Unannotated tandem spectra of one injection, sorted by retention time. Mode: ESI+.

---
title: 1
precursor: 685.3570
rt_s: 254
mz: [210.1235,209.1251,191.1143,173.1006,136.0888,135.0856,133.0678,107.0540]
intensity: [0.032,0.151,0.039,0.233,0.099,1.000,0.046,0.124]

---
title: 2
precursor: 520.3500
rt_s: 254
mz: [520.3458,477.3000,433.2001,423.2937,408.7918,408.2812,408.2588,406.2729,406.2542,380.2390,379.2732,378.2932,378.2626,349.1474,322.1598,308.1515,308.1367,304.0940,290.1295,249.1649,239.0667,197.1377,184.0807,145.1043,137.0753,130.0670,83.0520,69.0788]
intensity: [1.000,0.035,0.064,0.046,0.065,0.043,0.035,0.087,0.241,0.038,0.062,0.047,0.129,0.039,0.066,0.035,0.109,0.057,0.036,0.069,0.049,0.044,0.049,0.036,0.535,0.040,0.055,0.035]

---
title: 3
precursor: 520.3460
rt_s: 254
mz: [520.3474,515.8398,423.7450,408.2434,407.2756,406.2735,405.2298,379.2776,378.2670,308.1303,290.1174,278.0695,267.1129,266.1167,250.0921,249.0874,248.1175,248.0974,210.2271,194.0541,174.1488,152.0431,147.0788,145.0684,138.0774,137.0737,135.9921,135.0796]
intensity: [1.000,0.029,0.018,0.018,0.018,0.106,0.057,0.023,0.024,0.084,0.070,0.017,0.026,0.031,0.027,0.038,0.017,0.019,0.029,0.018,0.017,0.035,0.022,0.035,0.022,0.294,0.025,0.021]

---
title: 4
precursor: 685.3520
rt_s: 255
mz: [457.2428,233.1267,209.1249,191.1143,174.1054,173.1019,147.0838,145.0686,136.0885,135.0846,107.0536]
intensity: [0.052,0.038,0.118,0.046,0.033,0.280,0.034,0.046,0.118,1.000,0.146]

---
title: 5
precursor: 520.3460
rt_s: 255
mz: [520.3487,502.4584,428.7922,425.8003,423.2952,407.7880,407.2728,406.2630,405.2271,403.1986,378.2809,345.3589,309.1378,308.1301,290.1109,276.2275,266.1074,249.0903,248.1102,152.1650,152.0404,147.0585,138.0777,137.0730,93.0747,86.1017]
intensity: [1.000,0.012,0.013,0.012,0.016,0.031,0.017,0.043,0.013,0.012,0.013,0.018,0.031,0.094,0.047,0.012,0.026,0.012,0.022,0.019,0.011,0.032,0.020,0.363,0.044,0.013]

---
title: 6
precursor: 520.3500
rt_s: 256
mz: [520.3491,406.2628,378.2728,309.1364,308.1322,290.1203,266.1205,248.1128,194.0444,138.0773,137.0735]
intensity: [1.000,0.028,0.029,0.017,0.087,0.062,0.019,0.021,0.015,0.017,0.368]

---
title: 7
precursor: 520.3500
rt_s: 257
mz: [520.3463,502.3328,487.1193,406.2687,379.2741,378.2684,309.1349,308.1295,290.1202,266.1183,249.0932,248.1064,194.0487,147.0576,138.0778,137.0736]
intensity: [1.000,0.016,0.007,0.032,0.007,0.022,0.018,0.110,0.054,0.015,0.006,0.023,0.008,0.007,0.025,0.204]

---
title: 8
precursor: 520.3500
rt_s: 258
mz: [520.3488,406.2685,378.2735,309.1357,308.1310,290.1183,266.1187,248.1076,194.0511,147.0569,138.0741,137.0734]
intensity: [1.000,0.021,0.048,0.016,0.114,0.044,0.020,0.042,0.015,0.013,0.027,0.429]

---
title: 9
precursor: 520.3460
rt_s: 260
mz: [520.3467,503.3367,502.3319,484.3282,460.3212,424.3200,407.2689,406.2894,406.2775,406.2581,379.2831,378.2646,349.7760,309.1238,308.1280,295.2296,290.1213,267.1221,266.1235,248.1092,194.0475,147.0586,138.0732,137.0730]
intensity: [1.000,0.008,0.016,0.017,0.007,0.007,0.009,0.012,0.025,0.029,0.013,0.061,0.008,0.007,0.093,0.009,0.038,0.014,0.024,0.018,0.022,0.017,0.009,0.233]

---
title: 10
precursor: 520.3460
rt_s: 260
mz: [520.3494,423.3006,407.2594,406.2990,406.2596,378.2731,308.1270,290.1255,289.9969,248.1065,152.0384,138.0726,137.0737]
intensity: [1.000,0.017,0.021,0.018,0.057,0.059,0.071,0.038,0.020,0.022,0.018,0.016,0.539]

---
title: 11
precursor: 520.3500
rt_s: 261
mz: [520.3467,502.3268,407.2673,406.2644,378.2722,308.1320,290.1176,266.1179,249.0910,248.1057,194.0485,138.0765,137.0737]
intensity: [1.000,0.011,0.029,0.082,0.070,0.071,0.033,0.012,0.012,0.021,0.012,0.010,0.315]

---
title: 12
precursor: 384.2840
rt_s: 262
mz: [306.1134,289.8590,287.8511,274.0749,257.1719,207.0105,193.0601,171.1146,168.0830,156.1461,154.0419,148.0660,133.0650,130.0558,130.0473,128.0700,123.1177,121.1109,117.0761,114.1118,106.0735,102.0571,102.0510,97.1016,85.0300,84.0489,83.0845,67.0613]
intensity: [0.069,0.123,0.163,0.066,0.083,0.066,0.154,0.102,0.073,0.211,0.081,0.066,0.081,0.429,0.068,0.100,0.156,0.121,0.163,0.102,0.104,0.114,0.070,0.178,0.076,1.000,0.111,0.064]

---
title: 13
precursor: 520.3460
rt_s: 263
mz: [520.3464,502.3346,407.2627,406.2650,379.2699,378.2739,308.1294,290.1144,266.1198,249.0863,248.1058,153.1109,152.0348,138.0743,137.0737]
intensity: [1.000,0.013,0.019,0.083,0.019,0.043,0.120,0.060,0.025,0.013,0.026,0.010,0.026,0.019,0.324]

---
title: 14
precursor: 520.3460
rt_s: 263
mz: [520.3499,407.2625,406.2641,378.2711,308.1318,290.1160,266.1235,246.1151,194.0484,184.1066,147.0587,138.0776,137.0738]
intensity: [1.000,0.063,0.154,0.034,0.074,0.043,0.034,0.032,0.053,0.025,0.056,0.023,0.747]

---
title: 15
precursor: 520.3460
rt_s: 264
mz: [520.3459,423.2939,408.2754,408.1821,407.2612,406.3166,406.2986,406.2534,379.2651,378.2721,364.0777,308.1325,291.1219,290.1207,258.2169,258.1717,250.9420,248.1094,221.1055,196.1276,184.0781,173.0983,138.0768,137.0738,105.0719]
intensity: [1.000,0.018,0.029,0.019,0.153,0.036,0.033,0.082,0.021,0.054,0.023,0.066,0.029,0.077,0.023,0.031,0.020,0.058,0.014,0.022,0.019,0.032,0.021,0.465,0.017]

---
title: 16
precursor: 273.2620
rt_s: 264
mz: [256.2609,231.2684,231.2531,230.2547,225.9397,213.2582,213.2467,212.2484,208.1033,207.1192,198.9375,178.9039,167.0959,166.9202,165.9218,153.0609,151.9128,150.9206,148.9283,148.9178,147.9170,133.9165,132.9138,91.0578,85.1061,71.0920,71.0854,69.0685]
intensity: [0.058,0.075,0.048,1.000,0.050,0.048,0.050,0.418,0.054,0.070,0.048,0.060,0.066,0.048,0.068,0.068,0.046,0.164,0.046,0.056,0.099,0.093,0.048,0.064,0.101,0.052,0.046,0.050]

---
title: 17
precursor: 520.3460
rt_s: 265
mz: [520.3475,477.3311,461.3268,458.3234,456.6570,425.7237,420.8543,408.2714,407.2669,406.2904,406.2684,379.2761,378.2907,378.2673,361.2227,308.1330,290.1252,266.1183,247.1098,194.0532,137.0740,135.0860,133.0319,131.0954,125.0012,105.0318,93.0714,83.0899]
intensity: [1.000,0.035,0.028,0.038,0.028,0.042,0.028,0.080,0.166,0.046,0.045,0.050,0.044,0.036,0.035,0.177,0.035,0.154,0.039,0.039,0.584,0.058,0.028,0.036,0.035,0.032,0.037,0.031]

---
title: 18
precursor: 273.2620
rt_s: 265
mz: [256.2374,255.2516,232.2521,231.2511,230.2551,213.2414,212.2437,198.9367,193.9240,186.2358,177.9792,150.9202,150.0725,148.9267,145.0911,133.8957,81.0710,71.0843,62.0643]
intensity: [0.065,0.088,0.044,0.197,1.000,0.075,0.136,0.035,0.033,0.034,0.033,0.076,0.041,0.079,0.052,0.067,0.042,0.040,0.031]

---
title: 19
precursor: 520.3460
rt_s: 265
mz: [520.3500,477.3279,460.3464,408.2625,407.2744,407.2550,406.2693,378.2765,373.2837,308.1240,278.1717,255.2277,248.0333,195.0331,194.0493,184.0898,165.0513,152.1164,152.0624,149.0986,142.0915,138.0722,137.0742,135.0930,134.0439,95.0859,81.0350,65.0440]
intensity: [1.000,0.029,0.025,0.044,0.092,0.180,0.138,0.052,0.024,0.096,0.025,0.032,0.030,0.029,0.035,0.049,0.026,0.024,0.027,0.029,0.025,0.041,0.472,0.027,0.035,0.042,0.024,0.026]

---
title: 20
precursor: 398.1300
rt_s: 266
mz: [306.1169,295.0786,294.0917,293.0871,251.0329,238.0260,237.0174,224.0086,223.0061,211.9976,211.0006,209.9996,208.9923,207.0143,200.1226,184.9853,182.0047,180.9971,179.9861,169.9776,167.9628,148.0274,141.9848,140.9763,140.1259,139.9614,137.0247,98.0103]
intensity: [0.060,0.123,0.111,1.000,0.194,0.076,0.153,0.085,0.573,0.041,0.255,0.451,0.414,0.041,0.052,0.058,0.062,0.068,0.059,0.127,0.076,0.045,0.084,0.063,0.047,0.091,0.041,0.055]

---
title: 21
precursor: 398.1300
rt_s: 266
mz: [334.1165,306.1256,296.3119,295.0813,294.0940,293.0872,251.0411,237.0220,223.0067,211.9920,210.9985,209.9981,208.9903,182.0039,180.9897,179.9801,169.9781,168.9629,167.9661,166.9828,141.9815,141.0191,140.9714,139.9645,110.0105]
intensity: [0.048,0.055,0.037,0.094,0.170,1.000,0.188,0.097,0.556,0.056,0.176,0.386,0.271,0.071,0.085,0.050,0.066,0.062,0.057,0.047,0.079,0.036,0.058,0.063,0.033]

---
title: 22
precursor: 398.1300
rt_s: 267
mz: [334.1086,311.1008,307.1224,296.3009,296.0832,295.0746,294.0865,293.0857,259.0954,251.0388,237.0192,224.0095,223.0060,211.0081,209.9985,208.9908,182.0776,182.0015,180.9985,179.9890,169.9818,168.9719,141.9830,138.0011,137.0213,107.0911,88.0713,83.0889]
intensity: [0.052,0.115,0.049,0.058,0.044,0.060,0.153,1.000,0.070,0.142,0.063,0.057,0.825,0.167,0.429,0.289,0.043,0.202,0.095,0.080,0.112,0.079,0.108,0.047,0.053,0.039,0.047,0.042]

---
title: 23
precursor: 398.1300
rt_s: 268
mz: [334.1145,311.0945,306.1143,297.2986,296.2939,295.1045,295.0760,294.0895,293.0862,265.0889,251.0595,251.0430,238.0260,237.0248,223.0065,211.0091,209.9987,208.9903,200.2049,191.1104,181.9976,171.9766,169.9788,167.9650,134.9099,98.0107,93.0733,88.9562]
intensity: [0.053,0.091,0.053,0.084,0.050,0.088,0.158,0.215,1.000,0.051,0.049,0.165,0.050,0.096,0.837,0.157,0.509,0.342,0.070,0.097,0.085,0.067,0.070,0.060,0.068,0.077,0.051,0.052]

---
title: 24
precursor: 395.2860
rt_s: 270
mz: [352.1299,320.8618,318.8734,293.0828,265.0881,260.0983,251.1725,251.0351,225.0234,224.0578,223.0081,219.1280,211.0027,209.9970,208.9899,184.0358,183.9989,182.0049,180.9956,167.9704,163.0582,147.9950,137.0180,131.0812,123.0312,109.0042,108.0602,107.0908]
intensity: [0.129,0.177,0.072,1.000,0.068,0.083,0.133,0.072,0.077,0.063,0.740,0.079,0.242,0.369,0.201,0.260,0.098,0.105,0.217,0.079,0.138,0.120,0.068,0.059,0.059,0.061,0.070,0.059]

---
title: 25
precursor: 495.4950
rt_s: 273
mz: [495.5004,439.3569,328.3137,327.3221,284.2654,283.2438,281.3123,268.2634,266.2575,264.2423,245.1103,244.1291,240.2345,220.2160,219.8551,213.2483,213.0770,212.2421,205.9966,159.1220,140.1170,131.0895,130.0761,117.0700,106.0787,96.0859,93.0595,91.0588]
intensity: [1.000,0.010,0.011,0.016,0.083,0.013,0.011,0.017,0.136,0.011,0.012,0.017,0.014,0.021,0.012,0.023,0.014,0.062,0.026,0.011,0.022,0.019,0.010,0.024,0.011,0.015,0.011,0.023]

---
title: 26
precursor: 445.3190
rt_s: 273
mz: [265.1937,247.1511,220.1266,208.1338,195.1241,185.1416,183.1185,182.1140,181.1047,171.1236,169.1050,159.1256,157.1089,147.1178,145.1061,144.0966,143.0908,142.0826,131.0899,129.0731,119.0907,117.0731,107.0896,105.0740,93.0742,91.0569,81.0722,77.0371]
intensity: [0.203,0.184,0.245,0.216,0.323,0.288,0.210,0.210,0.188,0.281,0.513,0.420,0.362,0.184,1.000,0.234,0.283,0.260,0.584,0.286,0.610,0.775,0.238,0.437,0.437,0.342,0.192,0.234]

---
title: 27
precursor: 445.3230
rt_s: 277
mz: [445.3170,235.1412,233.1387,224.1564,223.1566,221.1370,209.1390,197.1430,196.1361,195.1208,185.1398,184.1319,181.1079,171.1226,159.1266,157.1051,155.0893,147.1248,145.1084,141.0796,135.1208,133.1052,131.0906,119.0896,117.0732,107.0913,105.0747,91.0571]
intensity: [0.201,0.205,0.211,0.207,0.360,0.263,0.276,0.289,0.178,0.268,0.201,0.169,0.272,0.234,0.195,0.234,0.324,0.186,0.458,0.193,0.218,0.431,0.471,1.000,0.255,0.255,0.490,0.477]

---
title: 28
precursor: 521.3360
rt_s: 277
mz: [521.3378,504.3285,503.3205,502.9430,486.2500,479.3677,478.2748,477.3491,460.3427,459.3389,458.3844,425.8093,407.2662,391.2589,385.8469,380.2778,379.2697,296.2141,295.2132,258.0655,256.8792,204.0721,139.1004,138.0948,123.1224,109.1032,94.0788,82.9317]
intensity: [0.920,0.084,0.159,0.071,0.114,0.154,0.074,0.324,0.246,0.579,0.063,0.078,1.000,0.060,0.055,0.149,0.088,0.144,0.126,0.197,0.057,0.123,0.075,0.563,0.131,0.078,0.131,0.069]

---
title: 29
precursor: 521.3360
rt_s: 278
mz: [521.3356,503.3292,478.3592,477.3722,477.3458,460.3391,459.3382,423.8117,408.2637,407.4099,407.2706,379.2715,342.1831,309.1854,295.2142,279.1931,262.0861,248.1581,202.0498,192.0262,184.0955,138.0949,135.0857,109.1065,95.0894,86.1000,81.0698,70.0692]
intensity: [1.000,0.106,0.136,0.083,0.458,0.293,0.500,0.043,0.314,0.055,0.902,0.055,0.043,0.127,0.124,0.061,0.045,0.058,0.043,0.061,0.059,0.260,0.074,0.068,0.162,0.048,0.041,0.043]

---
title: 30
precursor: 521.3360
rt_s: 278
mz: [521.3356,519.3288,504.3263,503.3329,478.3449,477.3359,460.3463,459.3361,446.4228,441.3161,434.3050,425.8092,410.2739,408.2645,407.2709,404.2291,387.2755,309.1960,309.1803,265.1739,257.1082,227.1552,138.0980,136.1154,123.1257,96.0941,86.0775,81.0741]
intensity: [1.000,0.031,0.050,0.135,0.113,0.170,0.069,0.302,0.030,0.050,0.029,0.091,0.031,0.115,0.729,0.050,0.031,0.026,0.031,0.144,0.029,0.026,0.254,0.028,0.030,0.028,0.044,0.039]

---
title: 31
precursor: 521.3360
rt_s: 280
mz: [521.3360,504.3163,478.3465,477.3518,460.3481,459.3383,441.2250,440.3664,416.9541,409.2638,407.2577,391.2620,315.1548,307.2179,285.2781,271.1819,246.1518,242.1792,201.0859,159.0736,152.9129,140.1017,139.1052,138.0968,137.0680,136.0528,105.0766,71.0884]
intensity: [1.000,0.136,0.143,0.187,0.163,0.746,0.067,0.058,0.060,0.082,0.381,0.060,0.082,0.082,0.058,0.093,0.048,0.086,0.084,0.046,0.098,0.053,0.052,0.107,0.046,0.052,0.058,0.048]

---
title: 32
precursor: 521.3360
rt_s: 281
mz: [503.3246,482.2695,478.3517,477.3478,476.3302,459.4372,459.3354,441.3123,408.2727,407.7852,407.2675,406.2465,391.3234,335.1788,309.1833,291.0053,268.2259,245.1682,227.1451,147.0857,141.0748,139.1015,138.0944,133.0534,123.0851,121.0729,95.0937,81.0710]
intensity: [0.391,0.149,0.152,0.484,0.163,0.097,0.734,0.138,0.204,0.194,1.000,0.090,0.104,0.090,0.135,0.135,0.135,0.125,0.100,0.170,0.197,0.114,0.395,0.100,0.087,0.104,0.104,0.090]

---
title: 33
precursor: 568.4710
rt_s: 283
mz: [489.3331,394.3711,371.1670,369.3704,368.3628,314.2380,312.3095,311.3031,211.1584,135.0877,129.1192,123.1218,102.0949,95.0917,91.0560,84.0851,77.0420]
intensity: [0.050,0.043,0.037,0.096,0.588,0.035,0.256,1.000,0.031,0.032,0.042,0.146,0.379,0.065,0.079,0.085,0.035]

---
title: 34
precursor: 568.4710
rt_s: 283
mz: [394.3735,370.3622,369.3668,368.3619,313.3085,312.3081,312.2907,311.3020,158.0652,128.1115,123.1221,102.0974,93.0774,81.0750]
intensity: [0.079,0.035,0.175,0.576,0.038,0.168,0.042,1.000,0.052,0.058,0.190,0.299,0.034,0.065]

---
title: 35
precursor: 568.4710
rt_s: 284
mz: [535.3203,370.3698,369.3633,368.3617,328.3278,317.1523,313.3163,312.3116,311.3026,139.1123,123.1227,102.0954,95.0870,84.0837,81.0726,79.0584]
intensity: [0.034,0.033,0.162,0.642,0.031,0.044,0.054,0.154,1.000,0.030,0.171,0.246,0.035,0.049,0.091,0.045]

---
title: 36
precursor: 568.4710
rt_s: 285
mz: [523.3497,394.3771,370.3796,369.3656,369.3458,368.3628,312.3093,311.3015,257.1371,123.1195,103.0965,102.0957,95.0901,84.0837,81.0763]
intensity: [0.044,0.047,0.056,0.169,0.063,0.659,0.211,1.000,0.054,0.196,0.109,0.368,0.095,0.041,0.033]

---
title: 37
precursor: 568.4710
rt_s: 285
mz: [501.1416,498.2613,485.7902,468.7710,465.7658,450.7938,394.3883,390.1320,370.2647,369.3568,368.3605,312.3033,311.3021,307.1493,188.1788,128.1122,123.1221,117.0727,103.0974,102.0937,85.0706,84.0855]
intensity: [0.070,0.039,0.088,0.038,0.040,0.035,0.070,0.057,0.037,0.115,0.875,0.235,1.000,0.035,0.035,0.070,0.092,0.033,0.070,0.203,0.031,0.157]

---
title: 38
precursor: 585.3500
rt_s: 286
mz: [422.2444,322.1429,310.1843,284.1674,240.1455,223.1546,222.1135,209.1096,209.0993,204.1034,204.0853,197.0977,179.0903,159.0829,148.1073,147.1194,144.1010,143.0911,141.0657,135.0842,132.0502,128.0678,126.0415,121.0678,119.0904,105.0752,84.0822,82.0696]
intensity: [0.121,0.163,0.170,0.174,0.128,0.139,0.125,0.215,0.219,0.171,0.304,0.132,0.163,0.497,0.233,0.134,0.277,0.376,0.159,0.291,0.240,0.472,0.309,1.000,0.170,0.224,0.139,0.174]

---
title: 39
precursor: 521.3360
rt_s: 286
mz: [521.3375,478.3628,477.3505,476.3431,459.3316,407.7938,354.9910,311.8775,300.1685,273.1284,242.2619,240.2254,184.0799,179.0983,171.1199,168.1001,157.1035,149.1410,143.0894,138.1009,132.0573,131.0939,127.0799,123.9887,111.1247,108.0942,105.0709,93.0765]
intensity: [1.000,0.918,0.712,0.260,0.222,0.311,0.175,0.118,0.156,0.132,0.141,0.948,0.118,0.212,0.137,0.127,0.165,0.127,0.146,0.160,0.146,0.123,0.156,0.118,0.170,0.425,0.132,0.113]

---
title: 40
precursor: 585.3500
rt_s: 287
mz: [493.2821,486.3143,485.7878,422.2483,379.2175,376.2440,305.1739,272.8599,209.0961,207.1152,204.1010,186.0945,185.1004,181.0602,179.0987,165.1176,165.0721,159.0874,145.0756,144.0916,143.0895,128.0689,121.0691,111.0357,107.0884,105.0722,82.0696,79.0611]
intensity: [0.349,0.151,0.153,0.138,0.112,0.293,0.312,0.151,0.174,0.180,0.217,0.219,0.289,0.143,0.153,0.126,0.134,0.535,0.322,0.258,1.000,0.279,0.797,0.130,0.155,0.149,0.109,0.118]

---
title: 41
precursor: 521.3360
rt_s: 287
mz: [506.5160,478.3764,478.3439,477.3416,476.3299,459.3278,447.8120,438.0151,427.7843,421.2710,420.7711,410.2809,402.0795,389.3957,365.2206,361.3356,360.2115,338.8606,281.1520,184.2188,184.0823,183.1224,173.0780,136.0722,133.1077,132.1083,98.0595,93.0814]
intensity: [0.228,0.193,0.798,1.000,0.193,0.207,0.234,0.193,0.462,0.255,0.200,0.221,0.234,0.228,0.269,0.207,0.248,0.427,0.207,0.186,0.386,0.200,0.193,0.338,0.393,0.241,0.283,0.186]

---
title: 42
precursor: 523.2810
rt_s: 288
mz: [523.2764,491.2273,482.2244,479.3583,420.0927,414.3242,405.3470,393.2553,393.2266,376.1110,368.8038,357.1413,327.7679,326.2039,314.8900,314.2415,196.9322,185.0783,184.0792,173.1087,159.1212,147.1187,140.0981,124.0465,97.1081,93.0707,84.0852,67.0455]
intensity: [1.000,0.027,0.028,0.029,0.027,0.063,0.031,0.106,0.031,0.029,0.026,0.039,0.029,0.027,0.029,0.029,0.028,0.028,0.079,0.031,0.032,0.035,0.178,0.042,0.026,0.033,0.033,0.045]

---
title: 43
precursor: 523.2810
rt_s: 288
mz: [523.2739,445.4617,438.0214,425.9901,407.7971,377.1170,376.1144,359.1996,326.9780,313.9811,309.3434,302.8865,275.1714,241.1230,221.1165,209.1422,189.0872,184.0776,182.1605,145.1081,131.0920,117.0824,114.0986,84.0893,80.0566,79.0630,79.0554,77.0450]
intensity: [1.000,0.050,0.060,0.056,0.066,0.096,0.110,0.062,0.048,0.060,0.058,0.056,0.076,0.072,0.070,0.060,0.052,0.187,0.060,0.094,0.048,0.056,0.050,0.046,0.076,0.046,0.054,0.054]

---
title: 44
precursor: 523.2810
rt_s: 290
mz: [523.2837,504.4191,457.2669,447.7861,445.1328,425.7950,417.3242,409.7818,409.1641,407.7905,336.1736,332.1551,318.3165,291.9178,281.0989,277.1001,244.0941,242.0242,241.2422,240.2423,226.1735,224.1627,184.0821,169.0236,144.9694,133.1034,125.1049,104.0587]
intensity: [1.000,0.039,0.044,0.044,0.041,0.067,0.043,0.082,0.054,0.095,0.102,0.048,0.043,0.095,0.039,0.038,0.062,0.039,0.080,0.054,0.038,0.038,0.128,0.038,0.046,0.064,0.049,0.048]

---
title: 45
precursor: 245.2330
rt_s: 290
mz: [206.9534,201.0766,192.0966,165.9266,164.1514,162.1454,148.9233,147.9176,145.1114,144.9088,135.1074,133.1058,124.0941,121.1056,119.0883,115.0571,107.0858,105.0745,103.0570,96.0876,94.0762,93.0734,92.0623,91.0561,81.0733,80.0671,79.0570,78.0488]
intensity: [0.063,0.065,0.058,0.072,0.058,0.060,0.060,0.077,0.072,0.058,0.084,0.178,0.323,0.205,0.145,0.080,0.123,0.501,0.053,0.055,0.055,0.222,0.125,1.000,0.106,0.055,0.463,0.065]

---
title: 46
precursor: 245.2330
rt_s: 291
mz: [217.1003,190.1696,172.1166,163.1529,161.1400,148.0955,145.1089,143.0948,138.9699,135.1263,133.1033,124.0919,122.1046,119.0903,115.0613,108.0735,107.0889,105.0752,103.0679,94.0795,93.0731,92.0629,91.0588,81.0745,80.0584,79.0564,77.0428,67.0572]
intensity: [0.040,0.040,0.047,0.055,0.047,0.045,0.045,0.040,0.045,0.040,0.144,0.302,0.061,0.128,0.043,0.040,0.165,0.462,0.042,0.075,0.324,0.193,1.000,0.428,0.048,0.364,0.071,0.074]

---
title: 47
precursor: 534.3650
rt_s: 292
mz: [534.3634,516.3438,493.2275,476.8120,475.8262,456.0323,420.2804,392.2845,308.1454,308.1302,290.1195,266.1204,248.1113,230.0766,152.1114,147.0587,138.0776,137.0730,85.1017]
intensity: [1.000,0.014,0.028,0.020,0.016,0.009,0.073,0.048,0.035,0.136,0.062,0.021,0.014,0.013,0.010,0.014,0.017,0.288,0.010]

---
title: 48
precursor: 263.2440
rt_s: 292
mz: [236.1495,167.0684,137.1045,133.9126,133.1074,129.0689,123.0842,121.1066,119.0918,111.0871,109.1029,107.0940,107.0858,105.0739,96.0899,95.0914,95.0471,93.0739,92.0622,91.0579,82.0817,81.0742,80.0631,79.0582,78.0477,77.0425,68.0620,67.0563]
intensity: [0.066,0.089,0.070,0.133,0.143,0.062,0.062,0.101,0.207,0.066,0.170,0.141,0.068,0.453,0.127,0.958,0.064,0.866,0.123,0.998,0.113,1.000,0.155,0.556,0.161,0.360,0.129,0.211]

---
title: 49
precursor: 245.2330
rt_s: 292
mz: [215.0967,161.1366,159.1260,151.1530,147.1198,145.1014,134.1141,133.1148,133.1104,133.1017,131.0871,127.0534,124.0919,121.1082,119.0879,117.0769,115.0591,109.1110,107.0625,105.0758,95.0895,93.0734,91.0591,81.0731,79.0588,77.0491,67.0590,65.0441]
intensity: [0.038,0.174,0.064,0.047,0.072,0.040,0.038,0.147,0.082,0.199,0.041,0.052,0.331,0.079,0.160,0.044,0.192,0.073,0.072,0.277,0.108,0.189,1.000,0.154,0.344,0.041,0.137,0.075]

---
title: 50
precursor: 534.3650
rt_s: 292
mz: [534.3652,420.2790,392.2897,308.1302,290.1172,248.1052,161.0732,138.0797,137.0732]
intensity: [1.000,0.015,0.020,0.113,0.048,0.016,0.017,0.012,0.366]

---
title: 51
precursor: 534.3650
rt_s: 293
mz: [534.3656,420.2823,392.2902,309.1369,308.1330,290.1173,266.1140,248.1068,147.0553,138.0760,137.0733]
intensity: [1.000,0.024,0.034,0.015,0.158,0.048,0.037,0.015,0.018,0.016,0.325]
